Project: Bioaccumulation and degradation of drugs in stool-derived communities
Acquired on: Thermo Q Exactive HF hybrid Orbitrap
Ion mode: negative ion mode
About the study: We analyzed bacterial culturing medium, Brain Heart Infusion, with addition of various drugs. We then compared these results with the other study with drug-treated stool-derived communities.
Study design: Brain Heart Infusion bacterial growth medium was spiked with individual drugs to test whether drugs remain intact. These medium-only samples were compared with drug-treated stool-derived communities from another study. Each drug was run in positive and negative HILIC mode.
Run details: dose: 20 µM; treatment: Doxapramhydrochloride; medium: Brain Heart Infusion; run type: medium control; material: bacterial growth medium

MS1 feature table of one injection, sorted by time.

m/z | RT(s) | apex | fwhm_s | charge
488.273 | 149 | 2.6e5 | 1 | -
224.067 | 149 | 2.5e5 | 3 | -
170.045 | 149 | 2.4e5 | 4 | -
333.131 | 149 | 2.3e5 | 3 | -
657.326 | 149 | 2.2e5 | 3 | 1
131.045 | 149 | 2.2e5 | 2 | -
114.933 | 149 | 2.0e5 | 3 | -
118.923 | 149 | 1.3e5 | 2 | -
143.034 | 149 | 1.1e6 | 2 | -
129.936 | 149 | 5.8e5 | 3 | -
131.034 | 149 | 5.4e5 | 5 | -
187.022 | 149 | 4.9e5 | 2 | -
252.099 | 149 | 2.6e5 | 2 | -
326.124 | 149 | 2.3e5 | 5 | -
174.926 | 149 | 2.0e5 | 3 | -
260.104 | 149 | 1.8e5 | 2 | -
95.013 | 149 | 1.3e5 | 5 | -
269.112 | 150 | 6.4e5 | 4 | 1
99.925 | 150 | 5.6e5 | 3 | -
266.088 | 150 | 2.5e5 | 2 | -
261.979 | 150 | 2.1e5 | 3 | -
792.862 | 150 | 1.2e6 | 3 | 1
113.006 | 150 | 8.6e5 | 3 | -
860.849 | 150 | 6.4e5 | 3 | -
758.867 | 150 | 6.2e5 | 3 | -
690.880 | 150 | 4.7e5 | 3 | -
622.892 | 150 | 3.1e5 | 3 | -
894.843 | 150 | 2.2e5 | 2 | -
725.376 | 150 | 1.9e5 | 3 | 2
759.369 | 150 | 1.3e5 | 2 | -
657.388 | 150 | 1.3e5 | 3 | -
724.874 | 151 | 1.5e6 | 3 | 1
114.989 | 151 | 7.8e5 | 2 | -
826.855 | 151 | 3.7e5 | 3 | -
289.081 | 151 | 2.7e5 | 3 | -
337.100 | 151 | 2.4e5 | 4 | -
403.035 | 151 | 1.7e5 | 2 | -
248.054 | 151 | 1.4e6 | 2 | 1
316.042 | 151 | 1.0e6 | 2 | 1
267.060 | 151 | 7.5e5 | 2 | -
384.029 | 151 | 4.9e5 | 2 | -
335.048 | 151 | 3.8e5 | 2 | -
523.253 | 151 | 2.7e5 | 3 | -
452.017 | 151 | 2.5e5 | 2 | -
520.004 | 151 | 1.7e5 | 2 | -
521.914 | 152 | 2.9e5 | 4 | 1
112.648 | 152 | 2.0e5 | 2 | -
84.990 | 152 | 1.9e5 | 4 | -
691.882 | 152 | 1.4e5 | 2 | -
62.241 | 152 | 1.3e5 | 3 | -
114.989 | 152 | 8.8e5 | 2 | -
184.059 | 152 | 4.3e5 | 2 | -
102.956 | 152 | 2.7e5 | 3 | -
228.049 | 152 | 1.9e5 | 2 | -
367.110 | 152 | 1.5e5 | 3 | -
160.061 | 152 | 1.0e6 | 5 | -
323.084 | 152 | 6.2e5 | 2 | -
391.072 | 152 | 2.8e5 | 2 | -
215.997 | 152 | 2.2e5 | 3 | -
353.095 | 152 | 1.3e5 | 2 | -
132.923 | 153 | 1.3e6 | 6 | -
102.931 | 153 | 2.3e5 | 4 | -
543.169 | 153 | 1.9e5 | 2 | -
360.128 | 153 | 1.8e5 | 2 | -
156.077 | 153 | 1.7e5 | 2 | -
133.923 | 153 | 1.5e5 | 4 | -
399.985 | 153 | 1.1e6 | 3 | 1
116.920 | 153 | 9.7e5 | 5 | -
101.933 | 153 | 9.4e5 | 5 | -
173.926 | 153 | 8.3e5 | 3 | -
467.973 | 153 | 6.9e5 | 2 | -
473.208 | 153 | 6.6e5 | 3 | 1
299.123 | 153 | 5.6e5 | 2 | -
145.923 | 153 | 5.5e5 | 6 | -
98.938 | 153 | 4.9e5 | 5 | -
603.948 | 153 | 4.6e5 | 2 | -
113.925 | 153 | 4.5e5 | 5 | -
535.960 | 153 | 4.4e5 | 2 | -
475.181 | 153 | 3.9e5 | 2 | 1
671.936 | 153 | 3.4e5 | 2 | -
129.935 | 153 | 2.4e5 | 2 | -
117.918 | 153 | 2.4e5 | 4 | -
807.912 | 153 | 2.1e5 | 2 | -
495.190 | 153 | 1.9e5 | 3 | -
489.236 | 153 | 1.7e5 | 2 | -
146.921 | 153 | 1.3e5 | 5 | -
331.998 | 154 | 1.5e6 | 3 | -
227.077 | 154 | 1.2e6 | 2 | -
201.981 | 154 | 4.1e5 | 2 | -
285.107 | 154 | 3.7e5 | 5 | -
370.162 | 154 | 3.3e5 | 4 | -
297.070 | 154 | 2.4e5 | 2 | -
512.273 | 154 | 2.2e5 | 2 | -
287.034 | 154 | 1.6e5 | 2 | -
381.188 | 154 | 9.6e5 | 2 | -
415.035 | 154 | 6.0e5 | 2 | -
272.162 | 154 | 4.5e5 | 3 | -
223.083 | 154 | 3.5e5 | 5 | -
209.066 | 154 | 2.6e5 | 2 | -
338.134 | 154 | 2.2e5 | 2 | -
184.072 | 154 | 2.1e5 | 2 | -
400.220 | 154 | 1.9e5 | 4 | -
618.997 | 154 | 1.6e5 | 2 | -
299.098 | 154 | 1.5e6 | 2 | -
124.007 | 154 | 1.3e6 | 2 | -
219.081 | 154 | 1.2e6 | 3 | -
411.199 | 154 | 1.1e6 | 2 | 1
347.047 | 154 | 9.3e5 | 3 | -
499.205 | 154 | 7.3e5 | 2 | 1
256.044 | 154 | 5.3e5 | 1 | -
316.188 | 154 | 4.2e5 | 3 | -
171.040 | 154 | 3.2e5 | 2 | -
327.131 | 154 | 3.0e5 | 2 | -
305.018 | 154 | 2.8e5 | 3 | -
143.118 | 154 | 2.6e5 | 2 | -
314.172 | 154 | 2.1e5 | 2 | -
349.125 | 154 | 1.9e5 | 2 | -
77.024 | 155 | 1.1e6 | 2 | -
129.032 | 155 | 9.2e5 | 2 | -
284.162 | 155 | 9.2e5 | 2 | -
77.026 | 155 | 9.0e5 | 2 | -
338.109 | 155 | 8.9e5 | 2 | -
173.056 | 155 | 8.1e5 | 2 | -
602.284 | 155 | 8.1e5 | 2 | 1
356.147 | 155 | 7.5e5 | 3 | -
132.029 | 155 | 7.2e5 | 2 | -
371.266 | 155 | 5.7e5 | 3 | -
128.442 | 155 | 5.2e5 | 1 | -
127.628 | 155 | 5.2e5 | 2 | -
329.109 | 155 | 4.9e5 | 1 | -
369.215 | 155 | 4.8e5 | 3 | -
176.056 | 155 | 4.5e5 | 3 | -
202.108 | 155 | 3.9e5 | 3 | -
416.131 | 155 | 3.6e5 | 2 | -
262.093 | 155 | 3.4e5 | 3 | -
341.183 | 155 | 2.9e5 | 4 | -
167.020 | 155 | 2.9e5 | 2 | -
626.317 | 155 | 2.8e5 | 2 | -
278.115 | 155 | 2.1e5 | 2 | -
421.184 | 155 | 2.0e5 | 2 | -
188.056 | 155 | 1.5e6 | 1 | -
251.104 | 155 | 1.5e6 | 2 | -
216.051 | 155 | 1.4e6 | 1 | -
293.115 | 155 | 1.4e6 | 2 | -
328.115 | 155 | 1.3e6 | 2 | -
279.099 | 155 | 1.2e6 | 1 | -
249.091 | 155 | 1.1e6 | 3 | -
144.029 | 155 | 8.8e5 | 2 | -
217.029 | 155 | 8.1e5 | 2 | -
332.183 | 155 | 8.0e5 | 3 | -
131.034 | 155 | 7.9e5 | 4 | -
331.171 | 155 | 6.1e5 | 2 | -
114.055 | 155 | 4.4e5 | 4 | -
264.110 | 155 | 4.3e5 | 4 | -
117.928 | 155 | 4.1e5 | 2 | -
242.078 | 155 | 3.9e5 | 4 | -
222.077 | 155 | 3.8e5 | 3 | -
204.051 | 155 | 3.6e5 | 7 | -
246.062 | 155 | 3.5e5 | 5 | -
352.151 | 155 | 3.0e5 | 3 | -
415.220 | 155 | 2.3e5 | 5 | -
95.013 | 155 | 2.3e5 | 5 | -
125.024 | 155 | 2.3e5 | 4 | -
682.379 | 156 | 1.5e6 | 2 | 1
177.040 | 156 | 1.4e6 | 4 | -
344.183 | 156 | 1.2e6 | 2 | -
440.252 | 156 | 1.2e6 | 2 | 1
186.040 | 156 | 1.1e6 | 2 | -
129.019 | 156 | 1.1e6 | 3 | -
354.131 | 156 | 8.8e5 | 2 | -
470.190 | 156 | 4.6e5 | 2 | -
259.007 | 156 | 3.6e5 | 2 | -
239.067 | 156 | 3.0e5 | 2 | -
213.001 | 156 | 2.8e5 | 2 | -
218.013 | 156 | 2.8e5 | 2 | -
227.066 | 156 | 2.7e5 | 5 | -
142.050 | 156 | 1.9e5 | 8 | -
134.780 | 156 | 1.4e5 | 2 | -
666.348 | 156 | 1.3e6 | 2 | 1
85.028 | 156 | 1.0e6 | 3 | -
583.310 | 156 | 9.1e5 | 2 | 1
191.763 | 156 | 5.2e5 | 2 | -
132.066 | 156 | 4.7e5 | 2 | -
190.280 | 156 | 4.6e5 | 5 | -
191.972 | 156 | 4.2e5 | 2 | -
405.029 | 156 | 4.1e5 | 3 | -
445.231 | 156 | 2.3e5 | 4 | -
217.059 | 156 | 1.7e5 | 3 | -
205.065 | 157 | 9.1e5 | 3 | -
353.157 | 157 | 7.5e5 | 3 | -
774.332 | 157 | 5.6e5 | 2 | -
275.089 | 157 | 4.2e5 | 2 | -
343.199 | 157 | 2.4e5 | 5 | -
188.092 | 157 | 1.4e6 | 3 | -
447.192 | 157 | 1.2e6 | 2 | 1
640.332 | 157 | 1.1e6 | 2 | -
302.172 | 157 | 9.3e5 | 2 | -
576.235 | 157 | 7.8e5 | 2 | 1
435.201 | 157 | 5.8e5 | 2 | -
292.131 | 157 | 5.4e5 | 2 | -
704.309 | 157 | 5.0e5 | 3 | -
104.034 | 157 | 4.1e5 | 2 | -
241.081 | 157 | 3.8e5 | 2 | -
129.102 | 157 | 3.6e5 | 2 | -
399.273 | 157 | 2.5e5 | 3 | -
335.146 | 157 | 2.3e5 | 2 | -
385.257 | 157 | 2.2e5 | 2 | -
147.040 | 157 | 2.2e5 | 2 | -
286.105 | 157 | 4.4e5 | 2 | -
261.073 | 157 | 4.2e5 | 2 | -
159.040 | 157 | 4.0e5 | 2 | -
283.055 | 157 | 4.0e5 | 2 | -
407.167 | 157 | 3.8e5 | 3 | -
314.993 | 157 | 3.3e5 | 2 | -
250.094 | 157 | 3.1e5 | 6 | -
60.766 | 157 | 2.1e5 | 2 | -
431.142 | 158 | 1.1e6 | 2 | -
475.205 | 158 | 8.6e5 | 2 | -
185.056 | 158 | 6.8e5 | 2 | -
351.105 | 158 | 6.2e5 | 2 | -
329.060 | 158 | 5.3e5 | 2 | -
459.137 | 158 | 4.3e5 | 2 | -
327.118 | 158 | 3.2e5 | 2 | -
245.078 | 158 | 2.7e5 | 7 | -
64.782 | 158 | 2.6e5 | 3 | -
64.783 | 158 | 2.5e5 | 3 | -
153.066 | 158 | 2.5e5 | 2 | -
359.056 | 158 | 1.5e5 | 2 | -
190.990 | 158 | 1.3e5 | 3 | -
433.194 | 158 | 3.6e5 | 2 | -
373.123 | 158 | 2.8e5 | 3 | -
406.183 | 158 | 2.5e5 | 3 | -
275.071 | 159 | 6.0e5 | 2 | -
854.428 | 159 | 5.0e5 | 2 | -
576.271 | 159 | 3.4e5 | 2 | -
439.194 | 159 | 2.9e5 | 2 | -
310.097 | 159 | 2.8e5 | 4 | -
277.123 | 159 | 2.4e5 | 3 | -
395.131 | 159 | 8.2e5 | 2 | -
355.199 | 159 | 6.9e5 | 2 | -
331.113 | 159 | 5.1e5 | 3 | -
435.246 | 159 | 4.3e5 | 2 | -
187.072 | 159 | 3.1e5 | 2 | -
327.131 | 159 | 1.6e5 | 2 | -
412.220 | 159 | 1.4e6 | 4 | 1
436.157 | 159 | 1.2e6 | 2 | -
315.093 | 159 | 7.9e5 | 3 | -
209.066 | 159 | 7.0e5 | 5 | -
353.049 | 159 | 3.8e5 | 2 | -
171.040 | 159 | 2.8e5 | 2 | -
202.072 | 159 | 2.6e5 | 2 | -
468.220 | 159 | 2.6e5 | 3 | -
275.089 | 159 | 2.3e5 | 6 | -
364.199 | 159 | 2.0e5 | 2 | -
438.210 | 160 | 1.2e6 | 2 | -
281.114 | 160 | 1.0e6 | 2 | -
387.061 | 160 | 8.7e5 | 3 | -
130.061 | 160 | 8.3e5 | 2 | -
354.141 | 160 | 6.4e5 | 2 | -
332.183 | 160 | 6.4e5 | 2 | -
144.029 | 160 | 4.5e5 | 3 | -
134.017 | 160 | 3.7e5 | 6 | -
215.115 | 160 | 3.5e5 | 1 | -
117.928 | 160 | 3.0e5 | 3 | -
415.139 | 160 | 2.6e5 | 3 | -
461.177 | 160 | 2.2e5 | 2 | -
154.726 | 160 | 1.7e5 | 4 | -
134.894 | 160 | 1.5e5 | 8 | -
348.123 | 160 | 1.5e6 | 2 | -
360.178 | 160 | 1.3e6 | 7 | 1
227.104 | 160 | 1.3e6 | 3 | -
278.981 | 160 | 1.3e6 | 3 | -
229.046 | 160 | 1.3e6 | 2 | -
156.066 | 160 | 1.2e6 | 3 | -
316.115 | 160 | 1.2e6 | 2 | -
278.125 | 160 | 1.1e6 | 4 | -
626.299 | 160 | 9.8e5 | 2 | 1
262.087 | 160 | 9.6e5 | 2 | -
130.050 | 160 | 8.4e5 | 3 | -
383.167 | 160 | 8.3e5 | 2 | -
191.037 | 160 | 8.1e5 | 2 | -
522.231 | 160 | 7.4e5 | 2 | -
187.941 | 160 | 6.8e5 | 7 | -
205.035 | 160 | 6.3e5 | 6 | -
265.094 | 160 | 6.3e5 | 2 | -
329.183 | 160 | 5.7e5 | 3 | -
458.188 | 160 | 5.4e5 | 3 | -
284.045 | 160 | 5.2e5 | 2 | -
424.032 | 160 | 5.2e5 | 2 | -
338.136 | 160 | 4.7e5 | 2 | -
314.100 | 160 | 4.5e5 | 2 | -
454.205 | 160 | 4.2e5 | 3 | -
440.081 | 160 | 3.7e5 | 2 | -
272.089 | 160 | 3.5e5 | 3 | -
219.051 | 160 | 3.4e5 | 4 | -
89.779 | 160 | 3.2e5 | 2 | -
351.087 | 160 | 3.2e5 | 3 | -
89.781 | 160 | 2.9e5 | 2 | -
529.264 | 160 | 2.9e5 | 3 | -
243.018 | 160 | 2.8e5 | 3 | -
207.051 | 160 | 2.6e5 | 11 | -
443.215 | 160 | 2.5e5 | 8 | -
225.007 | 160 | 2.5e5 | 3 | -
472.241 | 160 | 2.1e5 | 3 | -
486.258 | 160 | 2.0e5 | 3 | -
247.043 | 160 | 2.0e5 | 3 | -
354.105 | 160 | 2.0e5 | 3 | -
306.113 | 160 | 1.9e5 | 4 | -
504.148 | 161 | 1.5e6 | 2 | -
424.194 | 161 | 1.4e6 | 3 | -
330.077 | 161 | 1.1e6 | 2 | -
525.231 | 161 | 1.1e6 | 1 | -
470.152 | 161 | 1.1e6 | 2 | -
191.032 | 161 | 1.1e6 | 4 | -
279.099 | 161 | 1.0e6 | 3 | -
196.072 | 161 | 8.6e5 | 2 | -
560.239 | 161 | 7.1e5 | 3 | -
284.136 | 161 | 6.5e5 | 2 | -
155.046 | 161 | 6.4e5 | 2 | -
484.215 | 161 | 6.1e5 | 2 | -
357.251 | 161 | 5.8e5 | 3 | -
446.142 | 161 | 5.7e5 | 2 | -
399.189 | 161 | 5.5e5 | 3 | -
498.231 | 161 | 5.5e5 | 2 | -
431.215 | 161 | 4.4e5 | 3 | -
283.152 | 161 | 4.2e5 | 2 | -
573.268 | 161 | 3.5e5 | 4 | -
71.013 | 161 | 3.5e5 | 3 | -
401.204 | 161 | 3.2e5 | 4 | -
180.054 | 161 | 3.2e5 | 3 | -
272.078 | 161 | 3.1e5 | 3 | -
476.237 | 161 | 2.6e5 | 3 | -
392.117 | 161 | 2.4e5 | 3 | -
247.119 | 161 | 2.4e5 | 5 | -
398.205 | 161 | 2.2e5 | 3 | -
261.088 | 161 | 2.1e5 | 2 | -
402.200 | 161 | 2.0e5 | 6 | -
312.022 | 161 | 1.7e5 | 2 | -
133.042 | 161 | 1.6e5 | 3 | -
61.032 | 161 | 1.6e5 | 3 | -
191.055 | 161 | 6.3e5 | 3 | -
371.266 | 161 | 4.7e5 | 3 | -
289.141 | 161 | 3.9e5 | 4 | -
234.062 | 161 | 3.0e5 | 4 | -
317.045 | 161 | 2.7e5 | 3 | -
357.142 | 161 | 2.1e5 | 2 | -
490.166 | 161 | 2.0e5 | 3 | -
111.029 | 161 | 1.5e5 | 5 | -
263.071 | 162 | 1.1e6 | 2 | -
544.263 | 162 | 8.2e5 | 2 | -
373.173 | 162 | 8.1e5 | 3 | -
358.125 | 162 | 5.1e5 | 4 | -
495.258 | 162 | 4.2e5 | 3 | -
269.137 | 162 | 3.2e5 | 2 | -
232.932 | 162 | 3.2e5 | 9 | -
574.273 | 162 | 2.6e5 | 3 | -
344.055 | 162 | 2.1e5 | 2 | -
182.997 | 162 | 1.8e5 | 2 | -
421.183 | 162 | 1.4e6 | 3 | -
526.216 | 162 | 1.3e6 | 2 | 1
315.168 | 162 | 1.3e6 | 5 | -
435.189 | 162 | 1.2e6 | 3 | 1
292.140 | 162 | 3.9e5 | 3 | -
458.226 | 162 | 2.9e5 | 3 | -
61.033 | 162 | 1.5e5 | 2 | -
484.242 | 162 | 1.3e6 | 3 | 1
226.039 | 162 | 1.1e6 | 4 | -
267.099 | 162 | 9.7e5 | 4 | -
298.114 | 162 | 8.1e5 | 2 | -
206.067 | 162 | 3.3e5 | 2 | -
217.976 | 162 | 2.4e5 | 2 | -
413.205 | 162 | 1.6e5 | 2 | -
170.990 | 163 | 1.5e6 | 2 | -
309.109 | 163 | 1.4e6 | 2 | 1
256.130 | 163 | 1.2e6 | 3 | -
628.311 | 163 | 1.2e6 | 3 | 1
171.077 | 163 | 1.1e6 | 2 | -
191.011 | 163 | 1.1e6 | 5 | -
72.008 | 163 | 9.6e5 | 3 | -
753.380 | 163 | 8.4e5 | 3 | 1
331.162 | 163 | 8.1e5 | 4 | -
259.091 | 163 | 6.8e5 | 2 | -
379.172 | 163 | 6.7e5 | 5 | -
476.152 | 163 | 6.1e5 | 4 | 1
186.038 | 163 | 6.0e5 | 3 | -
344.110 | 163 | 5.9e5 | 4 | -
375.189 | 163 | 4.5e5 | 5 | -
317.135 | 163 | 4.2e5 | 3 | -
303.139 | 163 | 4.1e5 | 4 | -
119.047 | 163 | 3.4e5 | 3 | -
313.152 | 163 | 3.3e5 | 3 | -
61.279 | 163 | 3.1e5 | 3 | -
61.278 | 163 | 3.0e5 | 2 | -
396.054 | 163 | 2.8e5 | 3 | -
201.099 | 163 | 2.7e5 | 2 | -
276.102 | 163 | 2.4e5 | 2 | -
663.301 | 163 | 2.4e5 | 3 | -
246.111 | 163 | 2.2e5 | 6 | -
258.979 | 163 | 2.0e5 | 2 | -
358.173 | 163 | 1.6e5 | 5 | -
